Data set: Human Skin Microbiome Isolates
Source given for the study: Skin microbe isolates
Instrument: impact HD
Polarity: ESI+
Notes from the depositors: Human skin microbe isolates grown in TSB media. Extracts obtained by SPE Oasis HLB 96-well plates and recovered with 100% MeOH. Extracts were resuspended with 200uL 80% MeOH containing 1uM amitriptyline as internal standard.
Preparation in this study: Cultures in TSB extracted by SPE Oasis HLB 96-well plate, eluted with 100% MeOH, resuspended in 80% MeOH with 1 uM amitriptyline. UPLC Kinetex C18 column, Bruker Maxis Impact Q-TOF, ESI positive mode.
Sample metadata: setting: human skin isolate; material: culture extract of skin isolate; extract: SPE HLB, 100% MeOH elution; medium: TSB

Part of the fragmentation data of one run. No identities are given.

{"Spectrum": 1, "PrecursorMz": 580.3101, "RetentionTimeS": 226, "peakList": [[70.0317, 53], [86.0658, 82], [118.0592, 31], [167.0598, 24], [169.1127, 100], [183.1303, 21], [195.0577, 26], [197.1086, 28], [213.0704, 20], [231.1546, 56], [338.1267, 20], [424.2071, 42], [499.2399, 19], [500.2827, 36]]}

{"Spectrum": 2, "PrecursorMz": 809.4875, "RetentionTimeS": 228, "peakList": [[245.1141, 4], [279.1579, 3], [342.1717, 6], [360.1835, 4], [376.2157, 10], [473.2721, 100], [474.2753, 31], [475.2779, 5], [572.3430, 5], [573.3478, 3], [638.3511, 3], [751.4376, 5]]}

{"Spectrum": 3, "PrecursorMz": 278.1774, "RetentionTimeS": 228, "peakList": [[91.0241, 50], [105.0416, 60], [117.0432, 71], [155.0631, 43], [178.0577, 29], [179.0650, 38], [191.0665, 100], [192.0722, 25], [203.0673, 33], [204.0748, 34], [205.0829, 56], [218.0920, 69], [233.1166, 78], [278.1774, 37]]}

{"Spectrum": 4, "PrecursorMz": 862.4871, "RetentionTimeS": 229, "peakList": [[169.1116, 3], [229.1394, 4], [231.1545, 5], [360.1830, 4], [376.2140, 3], [437.1948, 4], [473.2719, 30], [474.2755, 7], [812.4503, 4], [812.9482, 3], [858.9297, 4], [859.4285, 4], [860.4863, 3], [862.4862, 100]]}

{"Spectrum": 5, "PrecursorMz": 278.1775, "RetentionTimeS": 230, "peakList": [[91.0241, 47], [105.0417, 59], [117.0432, 66], [155.0633, 43], [178.0575, 31], [179.0649, 37], [191.0664, 100], [192.0724, 25], [203.0674, 31], [204.0748, 32], [205.0831, 51], [218.0922, 69], [233.1166, 74], [278.1774, 34]]}

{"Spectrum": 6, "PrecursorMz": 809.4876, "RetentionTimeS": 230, "peakList": [[245.1138, 4], [279.1583, 3], [342.1721, 6], [360.1836, 13], [376.2152, 10], [473.2722, 100], [474.2755, 30], [475.2776, 5], [572.3419, 4], [638.3506, 3], [751.4382, 5]]}

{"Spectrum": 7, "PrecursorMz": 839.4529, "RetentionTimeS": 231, "peakList": [[169.1129, 15], [227.0868, 20], [310.1301, 15], [381.2064, 26], [409.2025, 76], [410.2055, 17], [480.2781, 22], [489.2344, 30], [508.2739, 100], [509.2768, 29], [583.3234, 46], [584.3256, 16], [607.3444, 42], [608.3480, 15]]}

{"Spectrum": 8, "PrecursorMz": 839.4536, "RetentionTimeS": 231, "peakList": [[169.1128, 23], [227.0865, 27], [263.1290, 15], [310.1297, 20], [381.2058, 37], [409.2019, 89], [410.2059, 22], [480.2775, 23], [489.2348, 28], [508.2736, 100], [509.2777, 30], [583.3235, 53], [584.3259, 18], [607.3442, 40]]}

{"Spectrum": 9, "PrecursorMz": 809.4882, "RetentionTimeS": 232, "peakList": [[120.0547, 4], [245.1132, 4], [279.1579, 3], [342.1718, 6], [360.1839, 12], [376.2156, 10], [473.2721, 100], [474.2749, 30], [475.2780, 6], [572.3436, 4], [751.4386, 4]]}

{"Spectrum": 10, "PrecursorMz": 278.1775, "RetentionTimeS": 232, "peakList": [[91.0241, 40], [105.0414, 58], [117.0429, 72], [155.0627, 35], [178.0577, 40], [179.0650, 41], [191.0663, 100], [204.0742, 33], [205.0584, 34], [205.0831, 55], [218.0916, 84], [233.0563, 32], [233.1158, 89], [251.0673, 96]]}

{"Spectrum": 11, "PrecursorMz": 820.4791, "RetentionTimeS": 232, "peakList": [[183.1297, 34], [189.0677, 17], [211.1270, 45], [263.1256, 15], [360.1833, 17], [376.2156, 11], [473.2719, 100], [474.2744, 23], [495.2527, 13], [763.9349, 72], [764.4361, 68], [764.9379, 36], [765.4417, 15], [820.4777, 54]]}

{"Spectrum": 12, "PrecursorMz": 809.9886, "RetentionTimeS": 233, "peakList": [[120.0537, 5], [244.1147, 6], [245.1130, 6], [263.1261, 5], [342.1728, 5], [360.1841, 16], [376.2149, 9], [473.2720, 100], [474.2749, 25], [475.2756, 6], [572.3416, 5], [751.4361, 5], [791.4499, 4], [807.4296, 6]]}

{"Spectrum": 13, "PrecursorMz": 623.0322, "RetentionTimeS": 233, "peakList": [[289.9295, 5], [331.9447, 11], [351.9517, 6], [393.9633, 20], [413.9709, 12], [415.9653, 13], [455.9822, 17], [457.9808, 6], [475.9896, 20], [477.9847, 33], [540.0039, 96], [541.0056, 9], [558.0157, 29], [623.0314, 100]]}

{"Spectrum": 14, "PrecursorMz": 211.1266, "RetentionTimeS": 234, "peakList": [[70.0310, 60], [86.0670, 21], [98.0306, 68], [110.0314, 10], [111.9997, 10], [114.0639, 12], [130.9764, 11], [134.9980, 10], [138.1039, 60], [154.0508, 100], [155.1325, 10], [183.1295, 29], [185.0504, 15], [211.1254, 87]]}

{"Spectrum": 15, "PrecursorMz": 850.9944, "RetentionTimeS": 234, "peakList": [[86.0661, 29], [169.1123, 60], [183.1297, 28], [189.0664, 33], [211.1266, 30], [229.1384, 33], [231.1541, 65], [338.1245, 32], [360.1824, 30], [409.2035, 53], [437.1978, 100], [441.3017, 47], [550.2848, 44], [839.9379, 23]]}

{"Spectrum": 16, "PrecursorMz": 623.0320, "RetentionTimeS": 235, "peakList": [[255.0987, 7], [289.9307, 6], [331.9443, 11], [351.9510, 8], [393.9633, 20], [413.9698, 12], [415.9679, 12], [455.9824, 17], [475.9898, 18], [477.9855, 37], [540.0042, 96], [541.0067, 10], [558.0144, 31], [623.0322, 100]]}

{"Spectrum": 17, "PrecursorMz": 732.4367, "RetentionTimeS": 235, "peakList": [[70.0330, 13], [86.0662, 25], [120.0547, 11], [171.0560, 17], [183.1283, 13], [189.0677, 96], [211.1277, 22], [229.1372, 36], [231.1534, 25], [263.1241, 25], [313.1656, 16], [370.1879, 12], [622.0327, 15], [644.0109, 100]]}

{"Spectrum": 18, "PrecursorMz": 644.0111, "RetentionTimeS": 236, "peakList": [[129.0769, 5], [183.1308, 7], [211.1262, 7], [227.1018, 26], [229.1385, 4], [255.0988, 100], [256.1009, 17], [263.1245, 4], [283.0947, 98], [284.0982, 19], [342.2276, 4], [380.1521, 43], [381.1558, 7], [644.0112, 6]]}

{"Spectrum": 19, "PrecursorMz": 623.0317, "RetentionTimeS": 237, "peakList": [[289.9311, 5], [331.9435, 10], [351.9523, 7], [393.9641, 19], [413.9705, 12], [415.9674, 12], [455.9822, 16], [457.9786, 5], [475.9887, 18], [477.9854, 32], [540.0039, 87], [541.0074, 9], [558.0149, 31], [623.0314, 100]]}

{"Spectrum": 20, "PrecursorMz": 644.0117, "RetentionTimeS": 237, "peakList": [[70.0325, 6], [86.0655, 6], [183.1295, 9], [211.1262, 6], [227.1009, 28], [229.1376, 12], [255.0988, 85], [256.1034, 12], [283.0959, 100], [284.0999, 19], [342.2266, 7], [380.1530, 30], [381.1557, 9], [644.0092, 11]]}

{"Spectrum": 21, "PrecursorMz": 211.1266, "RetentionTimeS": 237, "peakList": [[70.0315, 49], [86.0646, 16], [98.0307, 67], [111.9996, 9], [114.0651, 38], [130.9765, 9], [137.0095, 9], [138.1031, 81], [153.0443, 16], [154.0511, 100], [155.1306, 10], [183.1276, 25], [194.0995, 18], [211.1258, 57]]}

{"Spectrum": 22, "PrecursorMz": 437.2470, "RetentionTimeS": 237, "peakList": [[81.0379, 30], [95.0557, 19], [136.0509, 28], [137.1076, 18], [144.0577, 17], [171.0705, 31], [199.0677, 20], [212.0859, 16], [237.0820, 17], [254.1105, 100], [266.1759, 40], [271.1386, 61], [342.2141, 19], [370.2118, 27]]}

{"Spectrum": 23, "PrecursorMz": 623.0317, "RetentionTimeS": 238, "peakList": [[183.1297, 8], [273.1221, 10], [289.9308, 7], [331.9441, 10], [393.9637, 21], [413.9701, 14], [415.9665, 11], [455.9832, 16], [475.9893, 19], [477.9858, 36], [540.0043, 92], [541.0065, 10], [558.0151, 31], [623.0315, 100]]}

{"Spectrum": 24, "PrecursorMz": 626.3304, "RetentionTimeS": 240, "peakList": [[116.0442, 10], [183.1295, 50], [188.0264, 8], [206.0381, 15], [211.1268, 38], [229.1382, 8], [273.1217, 60], [274.1265, 11], [301.1176, 43], [326.1975, 10], [398.1759, 14], [541.0074, 11], [623.0315, 100], [624.0339, 22]]}

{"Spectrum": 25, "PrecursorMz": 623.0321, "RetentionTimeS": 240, "peakList": [[183.1293, 26], [211.1268, 19], [273.1215, 30], [301.1176, 20], [331.9432, 10], [393.9634, 20], [413.9720, 13], [415.9666, 12], [455.9823, 18], [475.9891, 19], [477.9853, 36], [540.0043, 94], [558.0148, 30], [623.0313, 100]]}

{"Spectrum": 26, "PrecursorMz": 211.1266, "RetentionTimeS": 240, "peakList": [[70.0318, 48], [72.0104, 9], [86.0649, 18], [98.0311, 66], [114.0638, 28], [115.0282, 10], [138.1034, 59], [154.0506, 75], [155.1318, 9], [167.0399, 24], [169.0550, 72], [183.1290, 32], [193.0568, 54], [211.1268, 100]]}

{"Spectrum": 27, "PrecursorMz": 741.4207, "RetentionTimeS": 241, "peakList": [[183.1297, 4], [211.1280, 4], [227.1014, 10], [231.1546, 5], [255.0987, 50], [256.1019, 8], [283.0956, 100], [284.0992, 18], [380.1529, 86], [381.1574, 21], [465.2443, 9], [493.2403, 21], [494.2439, 8], [606.3308, 4]]}

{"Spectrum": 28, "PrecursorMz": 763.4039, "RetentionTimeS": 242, "peakList": [[70.0310, 8], [120.0546, 7], [183.1296, 13], [211.1269, 14], [229.1386, 8], [244.1144, 14], [263.1259, 9], [311.1504, 7], [342.2311, 18], [463.2849, 20], [664.3335, 15], [665.3387, 7], [745.3921, 14], [763.4022, 100]]}

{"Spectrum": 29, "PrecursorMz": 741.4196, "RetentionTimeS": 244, "peakList": [[86.0662, 20], [120.0544, 33], [129.0759, 19], [171.0570, 19], [183.1278, 32], [189.0670, 29], [211.1296, 36], [229.1397, 44], [255.0993, 46], [263.1255, 39], [273.1192, 19], [283.0959, 100], [380.1533, 66], [381.1580, 25]]}

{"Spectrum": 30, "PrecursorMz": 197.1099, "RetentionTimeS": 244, "peakList": [[70.0315, 40], [72.0475, 23], [98.0312, 73], [100.0457, 12], [108.0419, 7], [124.0862, 53], [126.0518, 5], [141.1145, 18], [153.0437, 14], [154.0507, 100], [155.0541, 5], [169.1126, 46], [180.0816, 9], [197.1078, 46]]}

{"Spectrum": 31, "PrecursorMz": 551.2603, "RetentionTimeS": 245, "peakList": [[147.0530, 5], [185.0509, 6], [213.0481, 5], [244.1135, 14], [264.0995, 5], [280.1317, 100], [281.1347, 25], [308.1289, 34], [309.1316, 8], [549.3723, 3]]}

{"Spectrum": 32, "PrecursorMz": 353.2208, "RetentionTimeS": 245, "peakList": [[117.0303, 10], [130.9759, 17], [148.9932, 13], [175.0658, 12], [193.0771, 36], [203.0865, 14], [208.0937, 40], [209.0980, 9], [235.1535, 10], [254.1043, 45], [259.1563, 21], [335.2052, 10], [351.2067, 31], [353.2214, 100]]}

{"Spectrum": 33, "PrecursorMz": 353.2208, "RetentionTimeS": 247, "peakList": [[130.9779, 10], [148.9898, 16], [166.9562, 6], [184.9689, 9], [185.1143, 7], [188.0625, 7], [203.0885, 15], [208.0942, 34], [235.1525, 9], [254.1037, 37], [259.1547, 19], [335.2117, 12], [351.2061, 33], [353.2205, 100]]}

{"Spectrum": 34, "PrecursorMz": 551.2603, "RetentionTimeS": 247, "peakList": [[70.0308, 13], [120.0541, 10], [129.0760, 8], [185.0526, 8], [211.1288, 10], [213.0485, 9], [229.1387, 9], [244.1147, 11], [263.1244, 8], [280.1323, 100], [281.1351, 24], [308.1272, 37], [309.1302, 8], [549.3679, 9]]}

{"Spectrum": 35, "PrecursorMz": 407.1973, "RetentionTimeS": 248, "peakList": [[120.0533, 2], [129.0763, 1], [130.9754, 1], [164.9613, 1], [211.1279, 1], [263.0676, 1], [333.1620, 1], [347.1682, 1], [350.1273, 1], [351.1336, 14], [352.1375, 3], [405.1798, 1], [405.2224, 1], [407.1972, 100]]}

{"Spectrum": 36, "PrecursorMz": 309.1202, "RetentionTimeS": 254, "peakList": [[81.0382, 5], [112.0011, 7], [115.0099, 35], [130.9775, 14], [146.0305, 5], [148.9924, 7], [263.1509, 6], [307.0901, 7], [307.1767, 8], [309.1197, 100]]}

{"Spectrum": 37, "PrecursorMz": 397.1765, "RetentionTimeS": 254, "peakList": [[84.0496, 2], [105.0437, 2], [129.0783, 3], [148.9893, 2], [158.0738, 3], [167.0027, 3], [211.0524, 3], [282.1089, 2], [305.1512, 2], [311.1401, 2], [352.1342, 2], [381.1860, 2], [395.2167, 10], [397.1760, 100]]}

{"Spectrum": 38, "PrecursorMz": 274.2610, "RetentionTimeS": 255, "peakList": [[70.0304, 2], [88.0453, 8], [89.0487, 2], [91.0240, 2], [98.9448, 2], [102.0620, 6], [106.0581, 9], [112.9624, 2], [148.9888, 2], [212.2185, 4], [230.2288, 3], [256.2499, 18], [257.2508, 5], [274.2603, 100]]}

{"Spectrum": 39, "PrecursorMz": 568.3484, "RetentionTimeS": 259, "peakList": [[130.0409, 57], [141.0782, 43], [144.0570, 40], [158.0735, 23], [159.0708, 30], [170.0746, 20], [252.1608, 78], [266.1763, 100], [268.1918, 25], [272.1595, 20], [278.1776, 48], [302.1037, 22], [408.2928, 29], [438.2342, 33]]}

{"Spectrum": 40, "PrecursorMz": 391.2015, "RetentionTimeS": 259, "peakList": [[130.9758, 5], [167.0029, 5], [177.1086, 8], [179.0865, 4], [197.1116, 5], [209.0453, 29], [211.0571, 4], [356.1747, 4], [373.1755, 37], [374.1796, 11], [375.1677, 5], [389.2117, 76], [391.2031, 100]]}

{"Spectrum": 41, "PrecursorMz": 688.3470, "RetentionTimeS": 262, "peakList": [[116.0437, 12], [183.1289, 62], [184.1322, 8], [211.1264, 52], [212.1301, 9], [229.1398, 7], [268.0585, 26], [269.0630, 7], [326.1964, 12], [335.1403, 100], [336.1442, 19], [363.1360, 56], [364.1391, 16], [460.1930, 12]]}

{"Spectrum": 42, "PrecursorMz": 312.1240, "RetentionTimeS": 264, "peakList": [[140.0250, 4], [167.0388, 51], [168.0422, 8], [185.0513, 100], [186.0546, 14], [195.0353, 6], [213.0486, 23], [214.0508, 3], [248.1028, 14], [249.1052, 3], [266.1152, 52], [267.1188, 8], [295.0526, 3], [298.0375, 3]]}

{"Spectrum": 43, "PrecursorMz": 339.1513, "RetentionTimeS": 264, "peakList": [[130.0387, 4], [168.0593, 10], [169.0554, 5], [195.0732, 26], [207.0621, 5], [221.0755, 6], [222.0860, 100], [223.0885, 21], [337.1341, 5], [339.1503, 32]]}

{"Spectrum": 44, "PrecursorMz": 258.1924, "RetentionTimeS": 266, "peakList": [[81.0381, 15], [90.0242, 34], [95.0560, 65], [98.0314, 17], [100.0465, 26], [109.0751, 13], [126.0309, 9], [130.9770, 100], [148.9900, 64], [167.0021, 47], [183.0357, 10], [186.1656, 18], [197.1113, 9], [198.1651, 11]]}

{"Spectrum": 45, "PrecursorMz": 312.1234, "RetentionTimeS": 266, "peakList": [[130.9749, 7], [167.0399, 41], [168.0411, 6], [181.0573, 6], [185.0512, 100], [186.0547, 8], [195.0367, 7], [205.0179, 5], [213.0480, 17], [248.1027, 11], [266.1150, 41], [267.1153, 8], [295.0500, 13], [298.0336, 5]]}

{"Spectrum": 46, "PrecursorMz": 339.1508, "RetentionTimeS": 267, "peakList": [[130.0385, 5], [130.9811, 4], [154.0417, 4], [167.0501, 4], [168.0597, 17], [169.0579, 5], [195.0728, 33], [207.0601, 8], [220.0682, 4], [221.0804, 4], [222.0861, 100], [223.0906, 18], [337.2291, 4], [339.1511, 30]]}

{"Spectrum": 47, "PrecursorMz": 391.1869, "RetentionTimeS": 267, "peakList": [[154.9937, 5], [211.0612, 27], [212.0645, 4], [227.0571, 6], [318.1182, 9], [335.1218, 17], [336.1246, 4], [359.1589, 34], [360.1614, 10], [361.1601, 3], [374.1834, 71], [375.1870, 20], [376.1838, 5], [391.1866, 100]]}

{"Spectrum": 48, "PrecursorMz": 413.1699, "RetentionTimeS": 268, "peakList": [[130.9753, 5], [148.9885, 3], [167.0020, 3], [167.0379, 5], [185.0523, 13], [195.0350, 4], [213.0505, 4], [248.1032, 4], [266.1160, 50], [267.1176, 7], [374.1796, 5], [391.1860, 10], [392.1956, 3], [413.1691, 100]]}

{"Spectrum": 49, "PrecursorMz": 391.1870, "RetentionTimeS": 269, "peakList": [[154.9935, 5], [211.0613, 30], [212.0649, 5], [227.0568, 8], [303.0927, 4], [318.1179, 11], [335.1210, 19], [336.1241, 5], [359.1595, 47], [360.1617, 12], [374.1831, 86], [375.1865, 26], [376.1840, 5], [391.1865, 100]]}

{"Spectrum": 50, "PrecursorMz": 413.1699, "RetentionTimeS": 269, "peakList": [[130.9771, 5], [167.0384, 3], [185.0518, 12], [195.0370, 4], [213.0476, 5], [248.1040, 5], [266.1149, 49], [267.1175, 11], [294.1085, 4], [374.1794, 3], [391.1934, 7], [392.1891, 2], [398.0628, 6], [413.1685, 100]]}

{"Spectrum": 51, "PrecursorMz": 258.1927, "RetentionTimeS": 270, "peakList": [[81.0021, 7], [95.0562, 6], [98.0308, 100], [98.9475, 5], [99.0145, 29], [100.0459, 16], [111.0204, 5], [126.0289, 41], [130.9769, 60], [148.9892, 60], [167.0009, 13], [201.0682, 4], [214.1046, 4], [223.0318, 9]]}

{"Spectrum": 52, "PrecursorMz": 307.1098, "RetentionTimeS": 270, "peakList": [[98.9475, 12], [112.9640, 12], [130.9766, 100], [147.0577, 8], [148.9885, 65], [159.0576, 8], [167.0015, 21], [173.0758, 8], [189.1086, 12], [201.1097, 14], [211.0603, 42], [212.0631, 8], [223.0320, 27], [258.1830, 9]]}

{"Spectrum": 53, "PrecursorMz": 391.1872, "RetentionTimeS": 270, "peakList": [[154.9935, 6], [195.0652, 5], [211.0616, 33], [212.0650, 4], [227.0571, 8], [318.1184, 11], [335.1212, 20], [336.1255, 5], [359.1588, 50], [360.1630, 14], [374.1831, 92], [375.1862, 27], [376.1837, 6], [391.1870, 100]]}

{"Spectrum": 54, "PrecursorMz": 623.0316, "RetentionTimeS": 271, "peakList": [[289.9320, 6], [331.9440, 13], [351.9506, 9], [393.9628, 23], [413.9700, 14], [415.9664, 14], [455.9826, 18], [457.9788, 7], [475.9895, 22], [477.9853, 36], [540.0035, 100], [541.0064, 10], [558.0148, 28], [623.0318, 92]]}

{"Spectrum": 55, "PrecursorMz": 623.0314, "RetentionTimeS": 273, "peakList": [[289.9312, 5], [331.9446, 10], [351.9508, 9], [393.9630, 19], [413.9699, 12], [415.9657, 13], [455.9821, 17], [457.9783, 5], [475.9884, 20], [477.9842, 38], [540.0035, 94], [541.0065, 11], [558.0134, 31], [623.0309, 100]]}

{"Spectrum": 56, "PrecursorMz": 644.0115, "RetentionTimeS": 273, "peakList": [[70.0296, 7], [86.0681, 8], [129.0762, 11], [155.0581, 10], [169.1130, 7], [171.0533, 7], [209.0779, 8], [391.2019, 23], [437.1878, 100], [438.1929, 17], [439.1899, 7], [453.1752, 8], [641.2841, 9], [644.0098, 34]]}

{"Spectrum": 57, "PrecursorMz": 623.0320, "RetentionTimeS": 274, "peakList": [[289.9309, 6], [331.9441, 11], [351.9518, 7], [393.9626, 18], [413.9698, 12], [415.9669, 11], [455.9823, 15], [457.9788, 5], [475.9896, 21], [477.9852, 35], [540.0035, 91], [541.0051, 10], [558.0133, 30], [623.0308, 100]]}

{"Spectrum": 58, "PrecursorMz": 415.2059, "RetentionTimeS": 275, "peakList": [[107.0575, 11], [119.0591, 100], [120.0626, 16], [135.0558, 17]]}

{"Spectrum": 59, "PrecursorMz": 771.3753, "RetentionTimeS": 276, "peakList": [[397.1741, 100], [398.1773, 25], [399.1740, 7], [415.1852, 23], [416.1883, 6], [590.2719, 6], [590.7738, 5]]}

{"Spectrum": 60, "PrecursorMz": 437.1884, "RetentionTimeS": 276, "peakList": [[375.1918, 5], [397.1736, 100], [398.1768, 25], [399.1744, 4], [415.1854, 22], [416.1880, 5], [421.1811, 4], [437.1880, 5]]}

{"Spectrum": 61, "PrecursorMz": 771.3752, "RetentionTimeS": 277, "peakList": [[397.1742, 100], [398.1774, 26], [399.1752, 7], [415.1854, 22], [416.1891, 6], [590.2724, 5], [590.7742, 4]]}

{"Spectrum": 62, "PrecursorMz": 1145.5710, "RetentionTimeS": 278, "peakList": [[397.1745, 100], [398.1778, 23], [399.1749, 7], [415.1857, 22], [416.1894, 5], [771.3752, 8], [772.3784, 4]]}

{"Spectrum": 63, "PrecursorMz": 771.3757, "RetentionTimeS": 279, "peakList": [[397.1740, 100], [398.1776, 26], [399.1752, 7], [415.1854, 24], [416.1874, 6]]}

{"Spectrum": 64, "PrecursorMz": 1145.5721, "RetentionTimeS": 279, "peakList": [[397.1740, 100], [398.1777, 23], [399.1736, 6], [415.1848, 24], [416.1883, 5], [771.3768, 4]]}

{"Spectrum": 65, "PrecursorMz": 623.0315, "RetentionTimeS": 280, "peakList": [[289.9311, 6], [331.9451, 9], [351.9519, 8], [393.9636, 22], [413.9711, 15], [415.9663, 14], [455.9817, 18], [457.9777, 6], [475.9890, 20], [477.9846, 37], [540.0037, 100], [541.0062, 10], [558.0145, 31], [623.0314, 98]]}

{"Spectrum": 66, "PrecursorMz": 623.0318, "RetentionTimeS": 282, "peakList": [[331.9442, 10], [351.9505, 8], [353.9472, 5], [393.9637, 22], [413.9706, 12], [415.9664, 12], [455.9830, 18], [457.9786, 5], [475.9909, 19], [477.9854, 32], [540.0034, 100], [541.0052, 9], [558.0150, 31], [623.0318, 93]]}

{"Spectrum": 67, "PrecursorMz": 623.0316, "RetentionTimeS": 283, "peakList": [[289.9310, 5], [331.9434, 12], [351.9510, 8], [393.9632, 21], [413.9698, 14], [415.9663, 13], [455.9823, 20], [457.9782, 6], [475.9901, 18], [477.9857, 36], [540.0034, 91], [541.0066, 9], [558.0152, 31], [623.0317, 100]]}

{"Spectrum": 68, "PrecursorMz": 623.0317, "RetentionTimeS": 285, "peakList": [[289.9304, 6], [331.9440, 10], [351.9510, 7], [393.9631, 20], [413.9710, 15], [415.9662, 13], [455.9819, 17], [457.9762, 6], [475.9886, 18], [477.9854, 36], [540.0036, 93], [541.0073, 11], [558.0153, 30], [623.0313, 100]]}

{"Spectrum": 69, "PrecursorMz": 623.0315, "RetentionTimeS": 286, "peakList": [[289.9326, 7], [331.9448, 11], [351.9507, 6], [393.9644, 22], [413.9701, 14], [415.9668, 14], [455.9829, 19], [457.9798, 7], [475.9898, 20], [477.9855, 34], [540.0037, 98], [541.0062, 10], [558.0151, 30], [623.0317, 100]]}

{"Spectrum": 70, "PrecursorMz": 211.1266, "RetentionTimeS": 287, "peakList": [[70.0317, 53], [72.0104, 15], [86.0659, 19], [92.9908, 15], [98.0314, 100], [112.0015, 9], [114.0642, 26], [138.1037, 85], [153.0437, 9], [154.0516, 62], [155.1343, 20], [166.1012, 9], [183.1291, 40], [211.1267, 73]]}

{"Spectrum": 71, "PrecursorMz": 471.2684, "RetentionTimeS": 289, "peakList": [[93.0385, 5], [95.0559, 5], [98.9558, 6], [120.0554, 6], [130.9771, 12], [148.9913, 8], [154.9881, 9], [173.0006, 7], [184.9721, 8], [223.0342, 6], [299.2468, 100], [300.2497, 30], [314.1159, 5], [469.2022, 5]]}

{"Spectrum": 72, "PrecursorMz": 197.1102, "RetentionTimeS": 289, "peakList": [[70.0316, 60], [72.0482, 21], [91.0256, 7], [98.0311, 62], [100.0487, 10], [124.0855, 35], [126.0500, 5], [137.0470, 9], [141.1145, 14], [153.0424, 21], [154.0517, 100], [155.0545, 10], [169.1131, 35], [197.1101, 35]]}

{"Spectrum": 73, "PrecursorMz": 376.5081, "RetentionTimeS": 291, "peakList": [[130.9762, 4], [211.0606, 6], [223.0330, 3], [255.2179, 100], [256.2223, 12], [343.1649, 10], [358.1891, 28], [359.1913, 5], [374.3204, 7]]}

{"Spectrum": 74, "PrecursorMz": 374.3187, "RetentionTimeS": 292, "peakList": [[130.9760, 6], [148.9892, 5], [211.0617, 7], [255.2179, 100], [256.2206, 22], [319.1255, 5], [343.1626, 19], [344.1651, 4], [358.1865, 33], [359.1921, 8]]}

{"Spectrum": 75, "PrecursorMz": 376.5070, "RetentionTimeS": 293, "peakList": [[130.9761, 8], [148.9903, 6], [167.0000, 3], [211.0625, 5], [223.0344, 5], [255.2180, 100], [256.2220, 17], [319.1255, 9], [343.1634, 10], [358.1871, 42], [359.1883, 7], [374.3196, 14]]}

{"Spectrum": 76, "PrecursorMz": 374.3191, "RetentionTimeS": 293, "peakList": [[130.9775, 9], [148.9888, 7], [167.0021, 4], [211.0610, 16], [255.2177, 100], [256.2219, 11], [302.1231, 7], [319.1276, 6], [343.1625, 39], [344.1671, 7], [345.1637, 3], [358.1883, 54], [359.1911, 11], [360.1809, 4]]}

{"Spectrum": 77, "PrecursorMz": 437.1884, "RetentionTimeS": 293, "peakList": [[123.0179, 5], [140.0428, 6], [193.0624, 5], [280.1303, 8], [303.1153, 11], [397.1731, 39], [415.1806, 10], [435.2103, 7], [435.2610, 5], [437.1880, 100]]}

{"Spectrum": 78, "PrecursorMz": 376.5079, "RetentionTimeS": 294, "peakList": [[130.9765, 22], [148.9893, 22], [154.9895, 9], [167.0015, 9], [211.0614, 26], [223.0309, 17], [255.2183, 44], [319.1240, 17], [320.1284, 6], [343.1638, 40], [344.1652, 9], [358.1871, 100], [359.1944, 15], [360.1911, 6]]}

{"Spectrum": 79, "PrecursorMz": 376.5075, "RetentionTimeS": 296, "peakList": [[130.9775, 35], [148.0546, 13], [148.9880, 19], [154.9911, 9], [167.0015, 17], [195.0628, 8], [211.0605, 11], [223.0311, 12], [302.1212, 9], [319.1276, 28], [343.1635, 38], [358.1871, 100], [359.1923, 28], [360.1883, 9]]}

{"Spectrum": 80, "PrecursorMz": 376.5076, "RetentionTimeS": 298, "peakList": [[130.9769, 35], [148.9889, 29], [154.9926, 7], [166.9995, 8], [211.0615, 25], [223.0331, 16], [255.2213, 9], [319.1242, 12], [333.1781, 7], [343.1618, 23], [358.1883, 100], [359.1957, 15], [360.1953, 7], [374.3137, 6]]}

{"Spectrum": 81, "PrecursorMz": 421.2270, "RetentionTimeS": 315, "peakList": [[98.9465, 20], [112.9657, 27], [114.1025, 15], [130.9767, 87], [140.0480, 20], [146.9572, 71], [148.9909, 48], [166.9987, 33], [183.0578, 15], [203.0253, 17], [211.1266, 17], [221.0392, 42], [321.1325, 100], [421.2252, 82]]}

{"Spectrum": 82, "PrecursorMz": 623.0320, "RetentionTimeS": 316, "peakList": [[289.9305, 5], [331.9438, 9], [351.9517, 7], [393.9639, 21], [413.9716, 12], [415.9669, 13], [455.9837, 18], [457.9790, 7], [475.9892, 20], [477.9848, 34], [540.0037, 95], [541.0056, 10], [558.0159, 30], [623.0316, 100]]}

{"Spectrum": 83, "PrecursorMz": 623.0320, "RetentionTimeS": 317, "peakList": [[289.9315, 6], [331.9442, 10], [351.9509, 7], [393.9639, 21], [413.9723, 12], [415.9670, 12], [455.9831, 18], [457.9793, 7], [475.9902, 21], [477.9854, 37], [540.0041, 100], [541.0069, 9], [558.0156, 29], [623.0319, 100]]}

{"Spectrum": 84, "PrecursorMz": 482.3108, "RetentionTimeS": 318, "peakList": [[85.0722, 4], [130.9805, 7], [164.1061, 3], [171.0414, 3], [191.0047, 10], [198.0597, 5], [205.0195, 5], [209.0146, 3], [283.2506, 100], [284.2545, 23], [285.2533, 5], [402.3465, 4], [479.2221, 5]]}

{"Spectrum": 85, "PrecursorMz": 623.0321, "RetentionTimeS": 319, "peakList": [[289.9322, 5], [331.9437, 12], [351.9505, 7], [393.9638, 21], [413.9705, 15], [415.9668, 12], [455.9829, 20], [457.9786, 5], [475.9901, 19], [477.9848, 34], [540.0038, 98], [541.0056, 10], [558.0142, 31], [623.0317, 100]]}

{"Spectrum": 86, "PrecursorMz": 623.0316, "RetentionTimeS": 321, "peakList": [[289.9314, 5], [331.9455, 9], [351.9507, 7], [393.9633, 21], [413.9717, 13], [415.9667, 11], [455.9843, 17], [457.9777, 5], [475.9903, 20], [477.9853, 31], [540.0040, 99], [541.0074, 9], [558.0142, 27], [623.0312, 100]]}

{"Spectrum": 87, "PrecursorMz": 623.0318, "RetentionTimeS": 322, "peakList": [[289.9320, 6], [331.9434, 9], [351.9512, 8], [393.9643, 20], [413.9704, 13], [415.9668, 13], [455.9818, 18], [457.9812, 6], [475.9906, 22], [477.9857, 39], [540.0040, 100], [541.0049, 10], [558.0153, 31], [623.0321, 89]]}

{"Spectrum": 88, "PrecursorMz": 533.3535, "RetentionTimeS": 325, "peakList": [[140.0463, 1], [278.1611, 2], [335.1850, 1], [404.2016, 5], [411.1646, 1], [411.6655, 3], [421.2277, 11], [422.2321, 2], [531.3565, 2], [533.3541, 100]]}

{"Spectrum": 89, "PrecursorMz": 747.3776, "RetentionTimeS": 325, "peakList": [[195.0659, 2], [211.0609, 2], [353.1473, 1], [489.2773, 2], [517.2731, 1], [518.2811, 2], [534.2781, 1], [537.3019, 3], [568.2839, 2], [583.2530, 1], [691.3186, 2], [692.3193, 1], [730.3739, 3], [747.3777, 100]]}

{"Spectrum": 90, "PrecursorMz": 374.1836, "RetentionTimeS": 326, "peakList": [[149.0732, 42], [283.2513, 9], [330.1378, 12], [344.1536, 16], [346.1533, 11], [349.6693, 23], [350.1698, 10], [358.1693, 100], [358.6703, 55], [359.1705, 22], [365.6803, 60], [366.1822, 26], [366.6840, 10], [374.1838, 73]]}

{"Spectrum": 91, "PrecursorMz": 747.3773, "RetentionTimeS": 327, "peakList": [[195.0652, 2], [211.0615, 3], [371.1589, 1], [489.2799, 2], [517.2729, 1], [518.2792, 2], [534.2779, 1], [537.3015, 2], [538.3062, 1], [568.2841, 3], [691.3151, 2], [730.3745, 2], [731.3758, 1], [747.3770, 100]]}
